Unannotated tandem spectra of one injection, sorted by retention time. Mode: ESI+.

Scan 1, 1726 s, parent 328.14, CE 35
- 310.10/100
- 316.03/6

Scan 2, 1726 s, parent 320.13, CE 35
- 158.04/2
- 173.00/3
- 201.02/21
- 284.10/10
- 297.86/2
- 302.14/100
- 310.98/6
- 311.64/6
- 312.85/2

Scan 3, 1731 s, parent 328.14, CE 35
- 310.12/100

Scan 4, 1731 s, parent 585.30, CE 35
- 230.07/43
- 242.05/21
- 338.23/13
- 339.20/10
- 344.16/34
- 356.18/61
- 357.29/10
- 493.16/18
- 567.34/100
- 568.31/47

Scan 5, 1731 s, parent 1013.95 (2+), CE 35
- 617.86/9
- 683.89/34
- 704.96/4
- 749.87/51
- 815.91/80
- 881.87/100
- 947.93/81
- 1366.70/6
- 1498.67/5
- 1630.69/5

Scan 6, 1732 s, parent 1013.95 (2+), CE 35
- 618.03/8
- 684.08/31
- 750.07/55
- 816.02/71
- 882.08/100
- 948.12/77
- 948.99/3
- 1234.80/3
- 1499.22/3
- 1630.65/4

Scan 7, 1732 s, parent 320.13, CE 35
- 139.95/2
- 173.04/3
- 201.07/18
- 282.72/5
- 284.02/12
- 297.67/4
- 302.09/100
- 310.93/13
- 311.70/15

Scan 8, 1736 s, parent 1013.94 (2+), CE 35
- 617.79/5
- 618.44/3
- 684.08/29
- 750.09/56
- 816.10/76
- 882.08/100
- 948.09/83
- 1366.53/3
- 1498.64/5
- 1630.58/4

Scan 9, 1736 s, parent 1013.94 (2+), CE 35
- 617.89/10
- 683.88/31
- 749.89/55
- 815.89/69
- 816.52/4
- 881.94/100
- 947.90/76
- 1366.59/6
- 1498.62/4
- 1630.73/7

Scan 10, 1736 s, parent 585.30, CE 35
- 230.06/32
- 242.17/15
- 338.15/13
- 339.27/8
- 344.13/28
- 356.10/52
- 493.14/16
- 551.40/8
- 567.29/100
- 568.22/14

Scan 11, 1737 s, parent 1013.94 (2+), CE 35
- 618.16/9
- 684.13/32
- 750.21/55
- 751.07/5
- 816.14/73
- 816.98/9
- 882.16/100
- 882.98/13
- 947.92/40
- 948.60/47

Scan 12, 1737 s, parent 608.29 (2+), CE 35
- 463.76/50
- 505.27/60
- 514.33/37
- 550.77/25
- 571.33/22
- 590.33/100
- 590.95/25
- 926.43/56
- 1100.43/82
- 1101.61/24

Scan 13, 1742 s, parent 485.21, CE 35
- 157.97/6
- 266.06/4
- 284.11/13
- 302.01/100
- 304.33/3
- 319.45/8
- 320.07/83
- 428.64/2
- 450.30/3
- 467.37/7

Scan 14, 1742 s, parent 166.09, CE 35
- 119.91/100
- 149.01/4

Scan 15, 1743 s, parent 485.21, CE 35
- 157.87/13
- 285.12/16
- 302.17/80
- 303.11/89
- 319.91/66
- 320.91/100
- 450.24/13
- 467.78/19
- 468.51/24
- 477.11/22

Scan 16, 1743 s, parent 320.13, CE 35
- 139.85/7
- 158.06/5
- 201.04/2
- 284.05/19
- 302.06/100
- 310.98/9
- 313.44/3

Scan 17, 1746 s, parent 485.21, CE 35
- 157.98/5
- 266.06/5
- 284.07/15
- 302.09/100
- 320.00/100
- 467.26/3

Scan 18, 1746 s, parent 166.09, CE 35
- 119.86/100
- 148.96/4

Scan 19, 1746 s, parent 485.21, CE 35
- 158.05/14
- 166.08/13
- 285.06/20
- 297.10/12
- 302.02/85
- 303.12/94
- 319.98/72
- 320.97/100
- 468.24/26
- 476.88/36

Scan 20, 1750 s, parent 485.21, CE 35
- 157.94/6
- 266.10/3
- 284.06/14
- 302.02/100
- 319.95/96
- 467.45/3
- 476.26/3

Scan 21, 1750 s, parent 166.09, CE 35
- 119.91/100
- 148.96/5

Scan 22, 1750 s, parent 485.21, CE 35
- 165.98/18
- 285.11/16
- 302.04/80
- 303.11/100
- 319.95/59
- 320.92/78
- 424.30/15
- 468.25/20
- 469.23/18
- 476.66/19

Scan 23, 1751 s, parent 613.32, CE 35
- 245.04/48
- 369.18/15
- 413.19/100
- 595.29/35

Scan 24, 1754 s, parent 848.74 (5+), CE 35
- 823.59/37
- 831.60/40
- 833.60/60
- 835.96/44
- 836.94/100
- 838.65/39
- 840.33/74
- 1013.89/33
- 1018.09/45
- 1022.15/63

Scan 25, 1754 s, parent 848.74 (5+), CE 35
- 823.45/48
- 833.73/60
- 836.69/100
- 837.57/42
- 838.66/59
- 839.81/41
- 840.58/65
- 1017.67/78
- 1022.13/62
- 1056.99/41

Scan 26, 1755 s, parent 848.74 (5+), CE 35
- 823.41/40
- 829.46/31
- 832.80/30
- 833.74/32
- 835.70/36
- 836.79/65
- 837.77/37
- 840.25/100
- 1017.74/63
- 1022.08/45

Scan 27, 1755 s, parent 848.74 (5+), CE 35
- 823.45/38
- 833.28/49
- 836.80/100
- 837.67/38
- 838.62/37
- 839.74/34
- 840.41/68
- 1013.43/43
- 1017.54/52
- 1022.10/54

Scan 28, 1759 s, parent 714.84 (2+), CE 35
- 548.98/21
- 570.38/100
- 611.95/48
- 620.88/36
- 645.28/13
- 648.83/28
- 696.98/49
- 784.43/27
- 1100.49/23
- 1139.52/20

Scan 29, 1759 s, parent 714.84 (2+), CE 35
- 570.53/100
- 612.03/41
- 621.05/31
- 645.23/9
- 649.02/30
- 697.08/43
- 784.40/21
- 1100.47/17
- 1101.40/8
- 1139.54/14

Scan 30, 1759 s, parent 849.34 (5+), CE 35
- 820.23/34
- 823.43/62
- 833.95/56
- 836.72/95
- 837.68/38
- 838.60/46
- 840.53/100
- 1006.94/42
- 1010.75/45
- 1022.11/38

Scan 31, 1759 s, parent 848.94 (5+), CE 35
- 823.60/37
- 826.64/35
- 832.87/25
- 833.56/28
- 836.75/63
- 838.68/36
- 840.16/100
- 1013.62/39
- 1017.52/33
- 1022.31/46

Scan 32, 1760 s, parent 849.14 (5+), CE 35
- 823.61/44
- 829.50/39
- 833.32/56
- 836.14/38
- 837.04/100
- 838.29/37
- 840.18/85
- 1013.44/44
- 1018.03/46
- 1022.27/59

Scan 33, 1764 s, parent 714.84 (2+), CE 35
- 549.00/27
- 570.39/100
- 611.95/51
- 620.90/35
- 645.25/14
- 648.90/34
- 696.91/44
- 784.42/26
- 1100.49/18
- 1139.48/17

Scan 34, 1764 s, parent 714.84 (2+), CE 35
- 570.53/100
- 612.05/51
- 620.98/36
- 645.17/9
- 648.98/35
- 696.88/26
- 697.49/20
- 784.49/21
- 1100.48/15
- 1139.55/17

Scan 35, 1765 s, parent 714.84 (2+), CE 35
- 570.53/100
- 612.06/41
- 621.04/32
- 645.25/10
- 649.03/30
- 697.07/42
- 698.00/9
- 784.42/23
- 1100.45/16
- 1139.51/13

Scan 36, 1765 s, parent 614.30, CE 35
- 245.04/59
- 246.02/37
- 295.00/15
- 370.25/16
- 413.13/57
- 414.25/100
- 481.23/28
- 499.06/22
- 595.87/26
- 596.49/40

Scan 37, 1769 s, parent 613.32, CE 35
- 245.07/50
- 341.23/2
- 351.19/2
- 369.16/16
- 409.12/2
- 413.19/100
- 480.10/10
- 498.17/6
- 595.29/28

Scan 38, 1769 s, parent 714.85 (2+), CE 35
- 570.51/100
- 611.89/31
- 612.56/17
- 621.03/40
- 645.24/12
- 649.04/25
- 697.19/53
- 784.40/22
- 1100.44/17
- 1139.50/13

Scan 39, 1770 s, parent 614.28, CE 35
- 245.09/73
- 246.17/19
- 369.12/22
- 370.27/12
- 413.21/100
- 414.23/70
- 480.12/5
- 481.19/7
- 595.33/26
- 596.33/35

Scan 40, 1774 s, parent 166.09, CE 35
- 119.88/100
- 148.93/5

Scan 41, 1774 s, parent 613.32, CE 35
- 245.07/48
- 341.21/2
- 369.19/16
- 409.23/3
- 413.23/100
- 480.18/8
- 498.19/4
- 595.29/29

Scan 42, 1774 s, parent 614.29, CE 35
- 245.06/62
- 246.03/29
- 369.12/15
- 370.24/23
- 413.19/69
- 414.19/100
- 481.15/12
- 595.26/9
- 596.29/52
- 605.71/11

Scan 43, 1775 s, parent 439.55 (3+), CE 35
- 173.96/4
- 354.38/10
- 376.14/2
- 382.10/7
- 423.71/3
- 464.53/4
- 514.99/15
- 563.60/20
- 572.50/100
- 581.43/3

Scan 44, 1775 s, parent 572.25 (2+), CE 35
- 441.04/54
- 449.66/89
- 458.42/48
- 506.12/78
- 514.96/34
- 563.96/100
- 672.34/33
- 900.35/33
- 1028.43/98
- 1029.55/37

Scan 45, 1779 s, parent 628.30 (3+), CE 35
- 409.11/11
- 462.50/4
- 480.13/24
- 547.01/3
- 553.13/3
- 595.28/3
- 693.50/100
- 729.01/21
- 764.44/7
- 828.90/3

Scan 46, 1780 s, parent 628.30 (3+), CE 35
- 409.10/9
- 480.14/21
- 553.20/5
- 595.49/4
- 693.55/100
- 694.52/3
- 729.10/22
- 764.32/4
- 764.92/3
- 829.15/4

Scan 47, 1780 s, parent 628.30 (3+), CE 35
- 409.11/10
- 480.11/22
- 481.19/5
- 547.17/4
- 553.22/7
- 595.44/4
- 693.62/100
- 694.45/9
- 729.20/24
- 764.74/5

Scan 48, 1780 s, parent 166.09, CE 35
- 119.90/100
- 148.95/4

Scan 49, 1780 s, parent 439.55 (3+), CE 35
- 145.95/3
- 173.93/5
- 354.43/6
- 382.04/8
- 427.90/2
- 464.45/3
- 503.97/3
- 515.01/11
- 563.53/22
- 572.52/100

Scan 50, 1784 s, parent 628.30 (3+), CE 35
- 338.14/3
- 409.11/9
- 462.68/3
- 480.18/24
- 553.01/4
- 693.56/100
- 694.57/3
- 729.08/21
- 764.61/5
- 829.07/3

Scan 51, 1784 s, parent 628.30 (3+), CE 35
- 338.25/3
- 409.06/11
- 480.15/22
- 547.10/3
- 553.04/3
- 595.29/2
- 693.48/100
- 729.04/22
- 764.50/5
- 829.01/4

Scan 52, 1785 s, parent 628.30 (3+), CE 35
- 338.15/2
- 409.10/10
- 480.16/21
- 481.18/4
- 547.20/4
- 553.17/4
- 693.71/100
- 729.12/22
- 764.56/7
- 829.28/4

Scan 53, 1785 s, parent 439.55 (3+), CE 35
- 173.87/5
- 354.33/16
- 376.15/3
- 382.06/9
- 427.84/3
- 464.41/4
- 504.04/3
- 515.02/14
- 563.55/19
- 572.53/100

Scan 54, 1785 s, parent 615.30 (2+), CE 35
- 196.98/7
- 344.18/100
- 366.16/6
- 400.24/8
- 401.26/9
- 415.25/18
- 422.08/10
- 450.12/46
- 468.29/18
- 597.18/16

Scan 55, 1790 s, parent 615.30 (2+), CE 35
- 196.99/7
- 344.17/100
- 366.18/4
- 400.26/4
- 401.14/5
- 415.29/15
- 422.10/10
- 450.12/41
- 468.19/18
- 597.25/11

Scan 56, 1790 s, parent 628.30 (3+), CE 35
- 338.22/3
- 409.04/8
- 480.14/25
- 546.92/3
- 553.10/4
- 595.50/3
- 693.46/100
- 729.00/22
- 764.53/6
- 829.04/4

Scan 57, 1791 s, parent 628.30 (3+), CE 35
- 409.09/11
- 480.15/22
- 547.02/3
- 553.18/4
- 595.55/4
- 693.58/100
- 728.91/14
- 729.56/9
- 764.36/4
- 829.17/5

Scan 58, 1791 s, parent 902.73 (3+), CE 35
- 490.67/23
- 814.64/58
- 844.92/16
- 858.51/100
- 860.23/17
- 866.24/13
- 1089.67/21
- 1155.53/32
- 1287.64/35
- 1488.36/16

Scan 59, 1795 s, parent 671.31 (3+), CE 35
- 338.20/3
- 409.10/9
- 480.15/20
- 481.11/3
- 596.03/4
- 659.76/3
- 758.12/100
- 793.63/17
- 829.08/5
- 893.63/3

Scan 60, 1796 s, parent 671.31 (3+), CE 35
- 338.11/2
- 409.08/10
- 480.10/16
- 505.70/3
- 595.74/4
- 659.59/3
- 758.04/100
- 793.50/17
- 828.98/3

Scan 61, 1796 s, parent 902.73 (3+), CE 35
- 403.36/27
- 643.30/46
- 656.41/22
- 682.56/33
- 770.19/33
- 858.80/89
- 866.31/100
- 867.28/32
- 870.50/45
- 1065.91/35

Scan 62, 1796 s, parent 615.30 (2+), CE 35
- 197.08/6
- 344.25/100
- 401.30/6
- 415.24/20
- 422.06/11
- 450.15/45
- 468.30/21
- 580.25/5
- 597.15/18
- 598.16/5

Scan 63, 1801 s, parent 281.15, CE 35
- 136.01/34
- 181.95/100
- 205.97/2
- 235.06/13
- 250.13/7
- 262.99/10
- 264.05/16
- 265.07/2

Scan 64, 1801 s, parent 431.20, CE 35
- 323.27/44
- 353.20/5
- 377.17/4
- 395.34/6
- 413.22/100

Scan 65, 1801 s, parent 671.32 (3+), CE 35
- 338.14/3
- 409.04/14
- 480.23/20
- 653.26/4
- 659.92/4
- 758.03/100
- 793.38/18
- 794.05/5
- 828.85/3
- 893.60/5

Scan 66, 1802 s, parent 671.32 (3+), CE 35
- 338.20/3
- 409.12/11
- 480.10/18
- 481.16/3
- 505.67/4
- 595.72/3
- 758.14/100
- 793.39/14
- 794.09/6
- 829.12/5

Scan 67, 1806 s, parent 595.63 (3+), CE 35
- 344.18/6
- 513.66/7
- 546.65/5
- 712.88/5
- 721.46/47
- 748.52/4
- 770.02/5
- 786.53/21
- 819.58/100
- 822.05/12

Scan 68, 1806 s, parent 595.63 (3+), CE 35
- 344.22/8
- 513.74/7
- 546.85/5
- 548.56/4
- 721.36/29
- 721.99/15
- 786.60/19
- 819.65/100
- 820.55/7
- 822.07/16

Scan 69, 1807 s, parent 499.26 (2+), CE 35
- 234.17/57
- 276.07/37
- 405.20/63
- 476.15/100
- 481.31/35
- 490.23/34
- 504.30/41
- 575.19/70
- 700.34/40
- 704.15/52

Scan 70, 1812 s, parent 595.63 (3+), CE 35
- 344.17/6
- 513.73/6
- 546.75/3
- 712.83/4
- 721.51/42
- 770.11/4
- 786.44/12
- 787.07/6
- 819.58/100
- 822.06/14

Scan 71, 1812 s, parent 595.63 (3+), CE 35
- 344.23/7
- 513.80/11
- 548.50/5
- 721.32/30
- 722.03/20
- 786.60/26
- 819.64/100
- 820.49/6
- 821.91/10
- 822.51/8

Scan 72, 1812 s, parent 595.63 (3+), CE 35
- 344.26/8
- 513.92/6
- 546.84/5
- 721.62/48
- 722.55/5
- 770.19/5
- 786.66/16
- 819.67/100
- 820.53/18
- 822.13/15

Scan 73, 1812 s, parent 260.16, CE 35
- 242.11/100
- 243.06/68

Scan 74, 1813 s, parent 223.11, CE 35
- 119.88/100

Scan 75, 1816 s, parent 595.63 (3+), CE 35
- 344.14/6
- 513.72/6
- 546.91/3
- 712.80/4
- 721.56/42
- 770.05/3
- 786.59/20
- 819.66/100
- 821.88/8
- 822.55/7

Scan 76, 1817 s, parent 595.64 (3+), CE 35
- 344.20/7
- 513.71/7
- 546.72/4
- 672.05/4
- 712.81/4
- 721.47/48
- 770.11/4
- 786.56/21
- 819.60/100
- 822.05/19

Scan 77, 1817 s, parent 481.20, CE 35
- 277.17/6
- 284.17/2
- 319.11/100

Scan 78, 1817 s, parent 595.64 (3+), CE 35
- 344.26/7
- 513.66/4
- 546.82/5
- 548.46/4
- 721.35/24
- 722.01/29
- 786.65/18
- 819.67/100
- 820.48/16
- 822.18/15

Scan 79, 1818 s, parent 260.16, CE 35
- 242.15/100
- 243.08/67

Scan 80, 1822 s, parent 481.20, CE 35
- 277.24/5
- 284.15/3
- 319.17/100

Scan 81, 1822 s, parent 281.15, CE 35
- 135.92/33
- 181.97/100
- 235.07/12
- 263.09/6
- 264.07/12

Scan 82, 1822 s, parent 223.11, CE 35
- 119.90/100
- 205.97/2

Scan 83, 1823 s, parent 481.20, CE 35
- 277.15/6
- 278.22/5
- 284.16/3
- 285.25/3
- 319.18/91
- 320.18/100
- 464.31/3
- 473.30/2

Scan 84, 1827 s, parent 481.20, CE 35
- 277.12/4
- 284.18/3
- 319.11/100

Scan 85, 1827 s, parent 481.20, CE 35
- 277.15/5
- 278.21/2
- 284.11/2
- 319.16/100
- 320.15/53

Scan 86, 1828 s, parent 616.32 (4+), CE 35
- 563.30/99
- 564.19/5
- 581.06/25
- 592.59/2
- 598.38/3
- 657.04/26
- 718.40/16
- 750.71/100
- 790.82/3
- 936.18/4

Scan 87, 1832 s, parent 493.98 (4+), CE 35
- 339.73/18
- 470.43/22
- 479.23/23
- 485.45/33
- 508.97/100
- 564.53/26
- 575.92/27
- 581.88/76
- 619.04/19
- 624.90/29

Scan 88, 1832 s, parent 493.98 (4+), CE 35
- 339.67/22
- 449.45/20
- 479.43/34
- 485.20/33
- 508.99/96
- 564.51/23
- 576.02/32
- 581.84/100
- 592.48/22
- 624.79/42

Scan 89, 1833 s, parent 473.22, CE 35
- 175.10/4
- 215.08/100
- 271.28/2
- 338.12/3
- 358.34/3
- 437.11/6
- 454.57/4
- 455.17/62
- 456.24/3
- 464.13/3

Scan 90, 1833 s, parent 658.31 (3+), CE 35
- 449.46/28
- 479.37/25
- 508.98/100
- 646.82/19
- 807.05/23
- 808.16/65
- 863.57/61
- 927.73/27
- 957.43/46
- 1016.42/37

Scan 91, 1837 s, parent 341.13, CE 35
- 207.08/7
- 263.17/3
- 323.13/100

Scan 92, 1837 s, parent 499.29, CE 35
- 169.09/6
- 197.06/13
- 286.14/100
- 311.16/2
- 357.18/18
- 410.23/35
- 413.33/2
- 481.21/11

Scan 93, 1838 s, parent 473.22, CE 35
- 174.94/3
- 215.11/100
- 271.26/3
- 341.18/3
- 358.28/2
- 437.13/5
- 455.11/68
- 456.34/5

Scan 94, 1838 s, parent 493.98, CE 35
- 231.07/29
- 331.30/31
- 339.76/54
- 414.87/23
- 449.18/28
- 456.48/21
- 470.44/80
- 479.05/57
- 479.84/23
- 485.22/100

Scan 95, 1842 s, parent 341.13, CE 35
- 207.12/7
- 263.17/4
- 323.13/100

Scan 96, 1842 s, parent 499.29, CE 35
- 169.10/6
- 197.07/12
- 286.13/100
- 357.16/17
- 410.29/36
- 481.25/10
- 490.59/2

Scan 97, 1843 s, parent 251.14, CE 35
- 71.90/3
- 88.89/14
- 113.89/6
- 114.91/3
- 137.95/2
- 163.02/7
- 192.01/8
- 234.10/100

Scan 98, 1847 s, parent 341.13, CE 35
- 207.05/8
- 263.23/4
- 323.10/100

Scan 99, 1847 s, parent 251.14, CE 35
- 71.95/3
- 88.87/14
- 113.92/6
- 114.89/3
- 163.00/7
- 192.06/8
- 234.03/100

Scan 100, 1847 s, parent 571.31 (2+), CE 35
- 369.12/3
- 387.32/5
- 471.34/100
- 521.93/2
- 562.25/9
- 773.40/13
- 774.47/3
- 941.44/16
- 942.49/3
- 994.55/3

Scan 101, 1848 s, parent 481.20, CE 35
- 277.10/6
- 278.12/2
- 319.17/100
- 320.15/50

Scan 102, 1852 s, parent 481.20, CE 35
- 277.18/5
- 284.10/3
- 319.16/100

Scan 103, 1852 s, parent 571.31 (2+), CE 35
- 369.23/4
- 387.37/6
- 471.33/100
- 553.11/3
- 562.45/10
- 773.44/14
- 774.49/2
- 941.46/15
- 994.51/3

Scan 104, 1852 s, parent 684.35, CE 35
- 227.07/3
- 316.18/34
- 369.22/3
- 484.29/100
- 572.05/4
- 595.32/3
- 665.85/2
- 666.46/19

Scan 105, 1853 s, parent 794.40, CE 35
- 337.18/12
- 355.21/23
- 422.20/22
- 440.23/9
- 519.24/12
- 523.23/85
- 590.21/30
- 594.26/25
- 608.33/100
- 776.23/11

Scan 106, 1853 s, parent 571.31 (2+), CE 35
- 369.17/2
- 387.36/4
- 471.43/100
- 497.89/2
- 562.34/7
- 563.03/3
- 773.38/13
- 774.42/4
- 941.45/14
- 942.47/4

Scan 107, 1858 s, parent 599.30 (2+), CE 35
- 448.19/15
- 450.80/46
- 476.19/95
- 486.25/32
- 575.21/46
- 704.33/100
- 900.42/21
- 961.49/29
- 1032.49/55
- 1033.56/15

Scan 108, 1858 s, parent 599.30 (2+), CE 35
- 448.14/19
- 450.90/72
- 476.21/100
- 486.41/31
- 575.12/51
- 704.31/88
- 705.35/30
- 961.41/31
- 1032.43/52
- 1033.47/29

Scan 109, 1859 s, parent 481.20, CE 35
- 277.16/6
- 284.15/3
- 319.14/100

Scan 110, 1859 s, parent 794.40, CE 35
- 337.24/9
- 355.17/20
- 422.17/24
- 440.22/7
- 519.26/8
- 523.31/69
- 590.20/32
- 594.40/20
- 608.33/100
- 776.47/6

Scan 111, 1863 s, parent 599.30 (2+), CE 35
- 448.24/20
- 450.85/64
- 476.12/87
- 486.26/28
- 575.21/51
- 605.29/11
- 704.34/100
- 900.60/14
- 961.45/33
- 1032.39/65

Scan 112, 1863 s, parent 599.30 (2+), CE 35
- 450.91/73
- 476.19/100
- 477.23/27
- 486.24/26
- 575.23/45
- 704.32/90
- 705.31/27
- 961.41/40
- 1032.42/56
- 1033.46/28

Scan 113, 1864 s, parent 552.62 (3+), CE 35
- 215.05/6
- 481.74/2
- 505.46/3
- 513.75/8
- 615.02/9
- 650.32/2
- 672.03/2
- 712.56/4
- 721.64/100
- 757.59/24

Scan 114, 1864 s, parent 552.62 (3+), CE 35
- 215.06/10
- 505.43/7
- 513.83/10
- 615.01/13
- 650.48/6
- 671.95/4
- 712.50/3
- 721.35/78
- 722.00/100
- 757.63/42

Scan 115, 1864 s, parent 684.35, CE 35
- 227.04/4
- 316.12/33
- 484.21/100
- 595.34/3
- 665.76/2
- 666.43/17

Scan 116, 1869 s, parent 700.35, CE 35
- 344.17/31
- 512.33/100
- 517.30/3
- 535.34/5
- 553.29/7
- 682.30/23

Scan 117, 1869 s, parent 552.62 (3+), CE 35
- 215.05/7
- 505.42/4
- 513.75/8
- 614.86/6
- 615.46/3
- 650.55/4
- 712.48/3
- 721.56/100
- 722.59/5
- 757.60/24

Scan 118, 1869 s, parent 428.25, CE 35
- 215.04/100
- 286.08/21
- 311.02/3
- 402.15/6
- 409.11/2
- 410.18/7

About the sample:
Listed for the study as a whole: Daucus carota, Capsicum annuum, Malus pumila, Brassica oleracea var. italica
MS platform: LTQ-FT (Thermo Fisher Scientific)
Run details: tissue: fruit; organism: Capsicum annuum; isolate: KDRI2022_SE62_KP009
Dataset: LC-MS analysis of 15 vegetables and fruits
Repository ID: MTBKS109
